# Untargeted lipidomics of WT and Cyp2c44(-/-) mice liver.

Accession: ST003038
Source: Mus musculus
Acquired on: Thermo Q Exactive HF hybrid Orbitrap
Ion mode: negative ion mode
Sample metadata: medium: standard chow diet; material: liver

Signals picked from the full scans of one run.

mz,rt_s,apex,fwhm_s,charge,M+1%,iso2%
639.5557,436,2.1e5,6,-,-,-
308.2686,436,2.0e5,6,-,-,-
213.0176,436,1.9e5,8,-,-,-
231.1240,436,1.8e5,12,-,-,-
721.5631,436,1.8e5,17,-,-,-
582.4825,436,1.7e5,14,-,-,-
303.1458,436,1.7e5,15,-,-,-
752.4886,436,1.7e5,6,-,-,-
351.1224,436,1.7e5,8,-,-,-
469.3908,436,1.7e5,14,-,-,-
215.1290,436,1.6e5,54,-,-,-
705.5678,436,1.5e5,16,-,-,-
323.0912,436,1.5e5,8,-,-,-
301.1665,436,1.5e5,22,-,-,-
623.5615,436,1.5e5,10,-,-,-
622.5135,436,1.5e5,16,-,-,-
621.4365,436,1.5e5,8,-,-,-
677.5364,436,1.4e5,20,-,-,-
779.6050,436,1.3e5,20,-,-,-
431.2294,436,1.3e5,14,-,-,-
668.5553,436,1.3e5,26,-,-,-
682.5345,436,1.3e5,15,-,-,-
445.2088,436,1.2e5,13,-,-,-
297.1716,436,1.2e5,9,-,-,-
423.1802,436,1.2e5,7,-,-,-
211.0978,436,1.2e5,22,-,-,-
311.1512,436,1.2e5,12,-,-,-
455.3751,436,1.1e5,9,-,-,-
467.3205,437,1.1e6,5,1,29,13
369.3383,437,1.0e6,5,-,-,-
245.1034,437,7.8e5,6,-,-,-
472.3475,437,7.0e5,5,-,-,-
587.4460,437,6.7e5,5,-,-,-
283.1921,437,5.8e5,7,-,-,-
595.5306,437,3.2e5,7,1,42,-
509.4576,437,3.0e5,15,-,-,-
557.4348,437,3.0e5,9,-,-,-
614.4651,437,2.9e5,5,1,53,-
902.5789,437,2.8e5,17,1,50,-
201.1136,437,2.6e5,7,-,-,-
365.1379,437,2.5e5,9,-,-,-
379.2863,437,2.3e5,5,-,-,-
655.3996,437,2.3e5,6,-,-,-
574.4140,437,2.2e5,10,-,-,-
657.4161,437,2.2e5,12,-,-,-
369.3026,437,1.8e5,7,-,-,-
229.1447,437,1.8e5,19,-,-,-
409.1645,437,1.7e5,8,-,-,-
229.0721,437,1.7e5,9,-,-,-
247.0826,437,1.6e5,12,-,-,-
217.0720,437,1.6e5,13,-,-,-
269.1762,437,1.6e5,17,-,-,-
287.1506,437,1.6e5,21,-,-,-
215.0565,437,1.4e5,13,-,-,-
735.5789,437,1.4e5,16,-,-,-
415.1984,437,1.3e5,10,-,-,-
751.5744,437,1.3e5,12,-,-,-
283.1555,437,1.1e5,9,-,-,-
223.1342,437,9.7e4,29,-,-,-
446.3319,438,8.8e5,7,-,-,-
581.5150,438,3.6e5,8,1,41,-
487.3200,438,2.3e5,5,-,-,-
872.5674,438,1.9e5,6,-,-,-
864.5420,439,1.1e6,5,1,55,-
681.4951,439,2.5e5,7,-,-,-
878.5776,439,2.5e5,8,-,-,-
559.4514,439,2.3e5,6,-,-,-
908.5680,439,2.1e5,6,1,47,-
464.3514,441,4.4e5,5,-,-,-
906.6083,441,2.5e5,6,1,57,-
942.5719,441,2.1e5,6,-,-,-
912.5977,441,1.4e5,15,-,-,-
782.4982,441,8.6e4,9,-,-,-
576.4304,442,7.2e5,8,-,-,-
579.3607,442,6.7e5,6,-,-,-
846.5513,442,4.8e5,6,-,-,-
451.4163,442,4.3e5,9,1,32,-
715.4282,442,4.0e5,7,-,-,-
369.1746,442,3.3e5,7,-,-,-
861.5159,442,3.3e5,8,-,-,-
890.5560,442,2.8e5,8,-,-,-
932.6245,442,2.4e5,6,-,-,-
453.4325,442,1.5e5,12,-,-,-
795.5022,443,1.1e6,8,-,-,-
481.4266,443,8.5e5,6,1,34,-
533.4580,443,8.4e5,5,1,39,-
637.5410,443,6.6e5,7,1,35,-
620.4568,443,2.9e5,6,-,-,-
631.4222,443,1.9e5,5,-,-,-
821.5670,443,1.5e5,8,-,-,-
879.5822,443,1.4e5,6,-,-,-
666.4662,443,1.2e5,13,-,-,-
697.5611,443,9.3e4,16,-,-,-
753.5885,443,8.7e4,9,-,-,-
648.4191,443,8.4e4,7,-,-,-
492.3464,444,1.1e6,6,1,27,-
933.4904,444,1.1e6,6,1,66,18
216.3766,444,1.1e6,6,2,18,-
965.4288,444,9.3e5,4,1,62,-
216.3833,444,6.6e5,6,-,-,-
